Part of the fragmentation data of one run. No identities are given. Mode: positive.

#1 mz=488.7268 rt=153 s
120.0803 | 100; 169.0955 | 6;
175.1177 | 11; 177.1019 | 12;
212.1390 | 6; 219.1100 | 9;
255.1460 | 49; 270.1070 | 7;
272.1688 | 15; 288.0818 | 14;
343.2073 | 27; 344.2081 | 6;
359.1205 | 6; 458.2319 | 11

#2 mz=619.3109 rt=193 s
289.9425 | 7; 291.9393 | 6;
331.9547 | 9; 351.9609 | 9;
393.9717 | 20; 413.9743 | 10;
415.9729 | 14; 455.9862 | 18;
457.9802 | 7; 475.9928 | 23;
477.9893 | 40; 540.0056 | 100;
541.0086 | 7; 558.0164 | 37

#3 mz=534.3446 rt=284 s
123.0802 | 3; 137.0926 | 3;
139.1095 | 3; 233.0772 | 2;
255.0881 | 3; 344.2217 | 12;
345.2383 | 2; 362.2319 | 100;
363.2355 | 15; 364.2406 | 5;
407.2125 | 3; 534.3497 | 4

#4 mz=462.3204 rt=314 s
235.1418 | 3; 272.2012 | 16;
290.2101 | 100; 291.2131 | 28;
292.2187 | 5

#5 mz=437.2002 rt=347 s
123.0403 | 6; 209.0900 | 5;
267.1166 | 5; 303.1253 | 7;
437.1954 | 100

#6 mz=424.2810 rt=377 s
97.0629 | 5; 109.0994 | 6;
155.0071 | 6; 179.1024 | 8;
252.2675 | 100; 253.2706 | 22;
270.2773 | 21; 271.2784 | 6;
293.1330 | 6; 350.2491 | 7

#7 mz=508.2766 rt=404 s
86.0947 | 4; 104.1059 | 30;
124.9989 | 6; 167.9790 | 3;
184.0724 | 100; 185.0758 | 5;
258.1099 | 2; 327.2935 | 3;
447.2241 | 7; 448.2280 | 3;
492.3430 | 5; 508.2780 | 4

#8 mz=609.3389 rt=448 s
200.9527 | 8; 226.9550 | 3;
336.9258 | 5; 341.2107 | 3;
607.3168 | 11; 607.3995 | 6;
609.3380 | 100

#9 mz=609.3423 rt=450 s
153.0935 | 6; 165.0542 | 5;
200.9531 | 11; 319.1909 | 5;
319.2245 | 5; 336.9258 | 5;
367.1909 | 4; 405.9230 | 4;
607.3139 | 11; 607.3769 | 9;
609.3398 | 100

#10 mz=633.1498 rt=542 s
90.9764 | 2; 158.9640 | 2;
200.9496 | 1; 224.0621 | 1;
226.9510 | 4; 294.8629 | 1;
299.0590 | 1; 355.0715 | 2;
356.0751 | 1; 357.0676 | 2;
362.9251 | 1; 430.8380 | 1;
631.4358 | 1; 633.1498 | 100

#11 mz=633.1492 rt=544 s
90.9761 | 9; 123.0399 | 6;
138.0619 | 3; 158.9637 | 18;
226.9487 | 28; 227.9536 | 4;
255.1215 | 4; 294.8621 | 4;
350.1712 | 3; 362.8535 | 5;
631.3234 | 5; 631.4539 | 5;
631.5199 | 5; 633.1503 | 100

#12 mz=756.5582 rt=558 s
86.0960 | 1; 124.9998 | 1;
184.0720 | 48; 185.0748 | 2;
216.9209 | 1; 226.9473 | 2;
697.4783 | 2; 756.5597 | 100

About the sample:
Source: Mus musculus
Instrument: maXis
Preparation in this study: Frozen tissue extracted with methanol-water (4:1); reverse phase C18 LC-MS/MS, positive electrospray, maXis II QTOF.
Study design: Mice on normal chow or a protein restricted diet were gavaged with one of three isotopically labeled conjugated bile acids (Leu-CA, Phe-CA, Tyr-CA). Liver, small intestine and colon were extracted and analysed by LC-MS/MS to follow bile acid metabolism across tissues and diets.
Treatment: gavage of labeled Tyr-CA
Material: colon
Latitude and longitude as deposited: 32.88 N, 117.23 W
Medium: normal chow
Method: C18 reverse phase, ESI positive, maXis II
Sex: female
Extract: methanol-water (4:1)
Data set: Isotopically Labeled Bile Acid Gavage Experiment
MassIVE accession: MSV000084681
